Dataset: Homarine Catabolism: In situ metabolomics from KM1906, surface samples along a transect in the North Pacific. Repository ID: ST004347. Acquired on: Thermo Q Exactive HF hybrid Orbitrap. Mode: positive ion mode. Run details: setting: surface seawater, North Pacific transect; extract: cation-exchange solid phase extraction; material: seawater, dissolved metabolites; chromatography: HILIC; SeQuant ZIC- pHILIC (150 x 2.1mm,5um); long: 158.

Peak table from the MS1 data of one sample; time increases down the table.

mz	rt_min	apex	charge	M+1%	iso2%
354.051	14.73	1.5e4	-	-	-
239.923	14.74	7.5e4	-	-	-
180.895	14.74	4.5e4	-	-	-
306.852	14.74	3.4e4	-	-	-
378.905	14.74	3.1e4	-	-	-
342.901	14.74	2.9e4	-	-	-
238.889	14.74	2.8e4	-	-	-
198.896	14.74	1.8e4	-	-	-
217.941	14.74	1.8e4	-	-	-
304.861	14.74	1.7e4	-	-	-
576.833	14.74	1.7e4	-	-	-
240.957	14.76	8.5e4	-	-	-
223.945	14.76	4.4e4	-	-	-
498.856	14.76	4.4e4	-	-	-
205.947	14.76	2.6e4	-	-	-
281.983	14.76	2.1e4	-	-	-
338.886	14.76	2.1e4	-	-	-
222.912	14.76	1.9e4	-	-	-
318.894	14.76	1.6e4	-	-	-
420.878	14.77	4.3e4	-	-	-
270.885	14.77	2.7e4	-	-	-
360.868	14.77	1.9e4	-	-	-
276.976	14.77	1.8e4	-	-	-
60.058	14.77	1.7e4	-	-	-
66.035	14.77	1.7e4	-	-	-
442.860	14.77	1.7e4	-	-	-
520.838	14.77	1.6e4	-	-	-
77.039	14.79	2.9e4	-	-	-
124.041	14.82	3.1e4	-	-	-
421.874	14.82	1.8e4	-	-	-
279.903	14.85	1.7e4	-	-	-
338.870	14.85	1.7e4	-	-	-
234.077	14.87	7.8e4	-	-	-
313.996	14.87	3.4e4	-	-	-
294.973	14.87	2.2e4	-	-	-
107.967	14.92	1.5e4	-	-	-
335.979	14.93	2.5e4	-	-	-
294.952	14.96	5.2e4	-	-	-
457.880	14.98	3.3e4	-	-	-
356.881	14.98	2.8e4	-	-	-
60.058	14.98	1.7e4	-	-	-
97.065	14.98	1.6e4	-	-	-
171.960	15.00	1.7e4	-	-	-
275.928	15.01	2.2e4	-	-	-
296.918	15.04	1.9e4	-	-	-
357.974	15.09	1.7e4	-	-	-
213.160	15.09	1.7e4	-	-	-
479.863	15.11	3.2e4	-	-	-
500.891	15.11	2.7e4	1	44	-
315.921	15.11	2.4e4	-	-	-
274.894	15.11	1.9e4	-	-	-
380.896	15.14	2.1e4	-	-	-
416.862	15.14	1.6e4	-	-	-
482.837	15.15	2.3e4	-	-	-
404.859	15.15	1.9e4	-	-	-
295.973	15.15	1.6e4	-	-	-
261.121	15.18	1.8e4	-	-	-
151.097	15.18	1.7e4	-	-	-
69.046	15.20	6.6e4	-	-	-
86.097	15.20	4.6e4	-	-	-
106.066	15.20	2.6e4	-	-	-
367.094	15.20	2.4e4	-	-	-
121.051	15.20	2.3e4	-	-	-
369.135	15.20	2.1e4	-	-	-
186.912	15.20	1.8e4	-	-	-
246.099	15.20	1.7e4	-	-	-
84.081	15.20	1.6e4	-	-	-
96.056	15.22	9.3e4	-	-	-
97.040	15.22	7.7e4	-	-	-
96.045	15.22	7.3e4	-	-	-
85.052	15.22	6.7e4	-	-	-
102.128	15.22	6.5e4	-	-	-
120.056	15.22	5.8e4	-	-	-
324.077	15.22	5.5e4	-	-	-
137.057	15.22	5.4e4	-	-	-
91.055	15.22	5.2e4	-	-	-
260.151	15.22	4.5e4	-	-	-
159.022	15.22	4.5e4	-	-	-
84.056	15.22	4.5e4	-	-	-
123.056	15.22	4.0e4	-	-	-
113.046	15.22	3.0e4	-	-	-
77.039	15.22	2.6e4	-	-	-
136.062	15.22	2.6e4	-	-	-
70.041	15.22	2.4e4	-	-	-
107.061	15.22	2.2e4	-	-	-
73.040	15.22	1.8e4	-	-	-
144.081	15.22	1.7e4	-	-	-
229.199	15.22	1.6e4	-	-	-
89.108	15.23	5.3e4	-	-	-
97.051	15.23	3.3e4	-	-	-
127.087	15.23	2.1e4	-	-	-
163.033	15.23	2.0e4	-	-	-
277.099	15.23	1.9e4	-	-	-
484.871	15.23	1.8e4	-	-	-
111.067	15.25	7.0e4	-	-	-
115.076	15.25	1.7e4	-	-	-
226.937	15.25	1.6e4	-	-	-
202.934	15.25	1.6e4	-	-	-
188.128	15.25	1.6e4	-	-	-
135.067	15.26	1.9e4	-	-	-
334.090	15.28	2.4e4	-	-	-
320.969	15.28	1.9e4	-	-	-
213.078	15.28	1.7e4	-	-	-
106.972	15.29	2.4e4	-	-	-
250.051	15.29	2.1e4	-	-	-
122.060	15.29	1.6e4	-	-	-
474.894	15.31	8.7e4	-	-	-
143.011	15.31	1.9e4	-	-	-
195.122	15.31	1.8e4	-	-	-
140.144	15.31	1.7e4	-	-	-
110.061	15.31	1.6e4	-	-	-
402.885	15.33	3.8e4	-	-	-
111.081	15.33	1.7e4	-	-	-
163.033	15.34	1.8e4	-	-	-
261.144	15.37	2.0e4	-	-	-
129.957	15.37	1.8e4	-	-	-
175.054	15.37	1.7e4	-	-	-
333.056	15.39	1.8e4	-	-	-
112.087	15.40	1.9e4	-	-	-
338.870	15.40	1.8e4	-	-	-
358.202	15.40	1.6e4	-	-	-
212.936	15.40	1.6e4	-	-	-
322.910	15.42	9.2e4	-	-	-
77.039	15.42	3.3e4	-	-	-
470.938	15.42	1.6e4	-	-	-
89.060	15.42	1.6e4	-	-	-
393.958	15.43	2.2e4	-	-	-
128.107	15.43	1.8e4	-	-	-
230.175	15.43	1.8e4	-	-	-
241.004	15.45	1.6e4	-	-	-
97.065	15.45	1.5e4	-	-	-
170.154	15.47	1.6e4	-	-	-
423.870	15.47	1.5e4	-	-	-
227.581	15.47	1.5e4	-	-	-
202.180	15.48	1.6e4	-	-	-
186.186	15.50	2.0e4	-	-	-
342.107	15.50	1.5e4	-	-	-
323.910	15.51	2.1e4	-	-	-
112.096	15.51	1.5e4	-	-	-
346.983	15.51	1.5e4	-	-	-
518.902	15.53	2.5e4	-	-	-
117.139	15.53	1.9e4	-	-	-
125.082	15.53	1.8e4	-	-	-
318.939	15.58	5.0e4	-	-	-
124.042	15.58	3.4e4	-	-	-
77.039	15.58	3.2e4	-	-	-
100.025	15.58	1.8e4	-	-	-
397.916	15.59	4.9e4	-	-	-
304.937	15.59	1.7e4	-	-	-
356.280	15.59	1.6e4	-	-	-
470.939	15.61	2.0e4	-	-	-
128.093	15.61	1.8e4	-	-	-
390.965	15.62	3.7e4	-	-	-
504.862	15.62	2.4e4	-	-	-
340.349	15.62	1.8e4	-	-	-
82.014	15.62	1.6e4	-	-	-
552.872	15.64	2.3e4	-	-	-
300.977	15.65	2.2e4	-	-	-
288.290	15.70	2.3e4	-	-	-
495.936	15.70	1.8e4	-	-	-
682.800	15.70	1.6e4	-	-	-
440.907	15.72	2.7e4	-	-	-
188.128	15.72	1.7e4	-	-	-
435.951	15.73	2.4e4	-	-	-
127.076	15.73	1.7e4	-	-	-
89.080	15.75	2.0e4	-	-	-
93.041	15.75	1.9e4	-	-	-
246.099	15.76	2.0e4	-	-	-
604.822	15.76	1.6e4	-	-	-
313.984	15.78	4.0e4	-	-	-
362.929	15.78	3.2e4	-	-	-
244.933	15.80	4.4e4	-	-	-
124.042	15.80	3.3e4	-	-	-
456.883	15.80	2.8e4	-	-	-
243.937	15.80	1.9e4	-	-	-
229.199	15.80	1.7e4	-	-	-
480.860	15.80	1.6e4	-	-	-
444.895	15.81	2.7e4	-	-	-
469.939	15.83	5.5e4	-	-	-
422.912	15.83	1.8e4	-	-	-
398.914	15.84	3.1e4	-	-	-
596.879	15.84	2.1e4	-	-	-
416.862	15.84	1.6e4	-	-	-
110.061	15.88	1.6e4	-	-	-
99.067	15.88	1.5e4	-	-	-
85.052	15.89	7.9e4	-	-	-
96.045	15.89	7.6e4	-	-	-
120.056	15.89	5.9e4	-	-	-
69.045	15.89	5.8e4	-	-	-
159.022	15.89	5.5e4	-	-	-
116.071	15.89	5.0e4	-	-	-
123.056	15.89	4.8e4	-	-	-
127.073	15.89	4.6e4	-	-	-
86.097	15.89	3.4e4	-	-	-
70.041	15.89	3.3e4	-	-	-
97.051	15.89	3.3e4	-	-	-
107.061	15.89	2.9e4	-	-	-
207.018	15.89	2.8e4	-	-	-
135.067	15.89	2.7e4	-	-	-
73.040	15.89	2.2e4	-	-	-
185.038	15.89	1.8e4	-	-	-
108.056	15.89	1.7e4	-	-	-
369.135	15.89	1.7e4	-	-	-
127.062	15.89	1.7e4	-	-	-
295.973	15.89	1.7e4	-	-	-
213.078	15.89	1.6e4	-	-	-
213.282	15.89	1.6e4	-	-	-
599.854	15.89	1.6e4	-	-	-
126.078	15.89	1.5e4	-	-	-
578.868	15.91	2.4e4	-	-	-
108.081	15.91	1.9e4	-	-	-
211.097	15.91	1.7e4	-	-	-
333.056	15.91	1.6e4	-	-	-
213.160	15.91	1.6e4	-	-	-
159.158	15.91	1.6e4	-	-	-
96.056	15.92	8.1e4	-	-	-
198.149	15.92	2.2e4	-	-	-
151.097	15.92	1.7e4	-	-	-
85.040	15.92	1.5e4	-	-	-
100.051	15.94	1.7e4	-	-	-
66.035	15.94	1.7e4	-	-	-
139.050	15.94	1.5e4	-	-	-
124.042	15.95	3.1e4	-	-	-
106.066	15.95	2.1e4	-	-	-
443.899	15.95	2.0e4	-	-	-
142.997	15.95	1.6e4	-	-	-
304.900	15.97	4.0e4	-	-	-
357.973	15.97	2.7e4	-	-	-
379.902	15.97	1.9e4	-	-	-
115.051	15.97	1.6e4	-	-	-
401.888	15.98	6.1e4	-	-	-
148.112	15.98	2.0e4	-	-	-
522.873	16.00	3.0e4	-	-	-
476.892	16.00	1.8e4	-	-	-
441.903	16.00	1.7e4	-	-	-
128.144	16.03	1.6e4	-	-	-
221.017	16.03	1.5e4	-	-	-
133.097	16.05	4.3e4	-	-	-
101.080	16.05	1.7e4	-	-	-
100.040	16.06	1.8e4	-	-	-
582.839	16.08	2.6e4	1	44	-
338.870	16.08	1.9e4	-	-	-
360.181	16.08	1.9e4	-	-	-
129.077	16.09	4.6e4	-	-	-
600.850	16.09	2.3e4	-	-	-
227.582	16.09	2.0e4	-	-	-
187.127	16.09	1.9e4	-	-	-
265.178	16.09	1.6e4	-	-	-
229.199	16.09	1.5e4	-	-	-
395.920	16.11	4.5e4	-	-	-
122.060	16.11	1.6e4	-	-	-
473.898	16.12	2.4e4	-	-	-
208.128	16.12	2.0e4	-	-	-
458.914	16.12	1.8e4	-	-	-
153.077	16.12	1.7e4	-	-	-
77.039	16.14	3.6e4	-	-	-
172.097	16.14	1.8e4	-	-	-
101.080	16.14	1.7e4	-	-	-
128.093	16.14	1.7e4	-	-	-
99.075	16.14	1.6e4	-	-	-
266.915	16.16	2.3e4	-	-	-
420.333	16.16	2.0e4	-	-	-
140.126	16.16	1.9e4	-	-	-
111.067	16.17	6.6e4	-	-	-
208.935	16.17	2.7e4	-	-	-
178.986	16.17	2.7e4	-	-	-
108.045	16.17	1.6e4	-	-	-
139.988	16.19	2.9e4	-	-	-
289.249	16.19	1.9e4	-	-	-
411.056	16.19	1.8e4	-	-	-
186.953	16.20	3.0e4	-	-	-
399.891	16.22	6.4e4	-	-	-
277.099	16.22	2.0e4	-	-	-
212.165	16.23	1.7e4	-	-	-
164.971	16.27	2.0e4	-	-	-
124.097	16.27	1.7e4	-	-	-
240.884	16.28	1.8e4	-	-	-
104.108	16.28	1.6e4	-	-	-
184.889	16.30	4.1e4	-	-	-
314.147	16.30	1.7e4	-	-	-
94.046	16.30	1.7e4	-	-	-
193.002	16.31	2.5e4	-	-	-
468.943	16.31	1.8e4	-	-	-
462.147	16.31	1.6e4	-	-	-
178.123	16.31	1.5e4	-	-	-
475.894	16.33	2.7e4	-	-	-
141.114	16.34	4.1e4	-	-	-
344.893	16.34	3.0e4	-	-	-
112.087	16.34	1.7e4	-	-	-
200.969	16.36	2.0e4	-	-	-
239.128	16.38	1.7e4	-	-	-
125.082	16.39	1.6e4	-	-	-
140.021	16.42	2.9e4	-	-	-
499.894	16.42	1.6e4	-	-	-
478.866	16.44	5.7e4	-	-	-
128.093	16.44	1.9e4	-	-	-
383.877	16.44	1.7e4	-	-	-
162.907	16.45	3.9e4	-	-	-
214.984	16.45	2.0e4	-	-	-
216.160	16.45	1.5e4	-	-	-
77.039	16.47	3.1e4	-	-	-
227.585	16.50	1.6e4	-	-	-
381.881	16.50	1.5e4	-	-	-
422.870	16.53	5.2e4	1	29	-
256.984	16.53	1.7e4	-	-	-
356.280	16.55	1.9e4	-	-	-
84.058	16.55	1.8e4	-	-	-
179.011	16.56	1.7e4	-	-	-
230.916	16.58	1.7e4	-	-	-
82.053	16.60	2.1e4	-	-	-
151.097	16.61	1.8e4	-	-	-
321.914	16.69	3.0e4	-	-	-
186.149	16.71	1.8e4	-	-	-
228.105	16.71	1.7e4	-	-	-
124.097	16.71	1.7e4	-	-	-
502.881	16.72	2.4e4	-	-	-
125.096	16.74	1.8e4	-	-	-
477.869	16.77	1.8e4	-	-	-
393.958	16.80	1.9e4	-	-	-
70.041	16.85	1.7e4	-	-	-
320.969	16.88	1.8e4	-	-	-
421.874	16.91	1.8e4	-	-	-
379.902	16.97	2.0e4	-	-	-
294.973	16.97	1.9e4	-	-	-
300.977	16.97	1.5e4	-	-	-
506.853	16.99	1.8e4	-	-	-
125.082	16.99	1.6e4	-	-	-
101.080	17.00	1.6e4	-	-	-
382.877	17.02	5.7e4	1	25	-
373.948	17.02	1.8e4	-	-	-
139.112	17.02	1.7e4	-	-	-
125.038	17.13	4.4e4	-	-	-
393.958	17.13	1.8e4	-	-	-
78.956	17.15	4.1e4	-	-	-
97.065	17.15	2.0e4	-	-	-
129.957	17.21	1.8e4	-	-	-
279.903	17.28	1.6e4	-	-	-
299.943	17.28	1.6e4	-	-	-
280.984	17.29	1.6e4	-	-	-
124.042	17.31	3.0e4	-	-	-
70.041	17.31	2.0e4	-	-	-
221.017	17.31	1.7e4	-	-	-
275.928	17.32	2.2e4	-	-	-
249.185	17.32	1.6e4	-	-	-
125.096	17.32	1.6e4	-	-	-
240.919	17.35	3.7e4	-	-	-
124.042	17.35	3.1e4	-	-	-
135.067	17.35	1.7e4	-	-	-
300.885	17.37	4.1e4	-	-	-
108.081	17.37	1.6e4	-	-	-
125.082	17.37	1.6e4	-	-	-
346.983	17.39	2.1e4	-	-	-
171.960	17.39	1.9e4	-	-	-
97.051	17.39	1.7e4	-	-	-
274.894	17.40	2.4e4	-	-	-
480.859	17.40	1.8e4	-	-	-
250.892	17.40	1.8e4	-	-	-
423.870	17.40	1.7e4	-	-	-
163.033	17.42	1.7e4	-	-	-
212.936	17.43	1.9e4	-	-	-
203.956	17.45	9.2e4	-	-	-
186.912	17.45	2.3e4	-	-	-
315.921	17.45	2.2e4	-	-	-
268.894	17.47	5.5e4	-	-	-
274.910	17.47	3.3e4	-	-	-
438.843	17.47	2.0e4	-	-	-
304.937	17.47	2.0e4	-	-	-
278.903	17.48	8.4e4	-	-	-
375.938	17.48	4.3e4	-	-	-
202.934	17.48	1.9e4	-	-	-
311.945	17.48	1.7e4	-	-	-
220.926	17.50	5.9e4	-	-	-
140.959	17.50	4.9e4	-	-	-
164.930	17.51	6.7e4	-	-	-
217.950	17.51	2.4e4	-	-	-
280.900	17.51	1.8e4	-	-	-
230.917	17.51	1.7e4	-	-	-
452.882	17.53	5.0e4	-	-	-
142.948	17.55	9.1e4	-	-	-
418.895	17.55	2.6e4	-	-	-
308.886	17.55	1.9e4	-	-	-
218.985	17.55	1.9e4	-	-	-
195.122	17.55	1.6e4	-	-	-
370.983	17.56	1.9e4	-	-	-
120.973	17.59	5.4e4	-	-	-
374.904	17.59	3.2e4	-	-	-
214.984	17.59	1.6e4	-	-	-
335.979	17.61	2.1e4	-	-	-
226.937	17.62	2.0e4	-	-	-
197.009	17.62	1.6e4	-	-	-
218.937	17.64	6.1e4	-	-	-
136.950	17.64	5.3e4	-	-	-
300.977	17.64	1.7e4	-	-	-
256.984	17.64	1.6e4	-	-	-
186.944	17.66	6.6e4	-	-	-
297.961	17.66	2.8e4	-	-	-
296.918	17.67	2.5e4	-	-	-
107.967	17.67	1.9e4	-	-	-
378.863	17.67	1.6e4	-	-	-
242.908	17.69	2.8e4	-	-	-
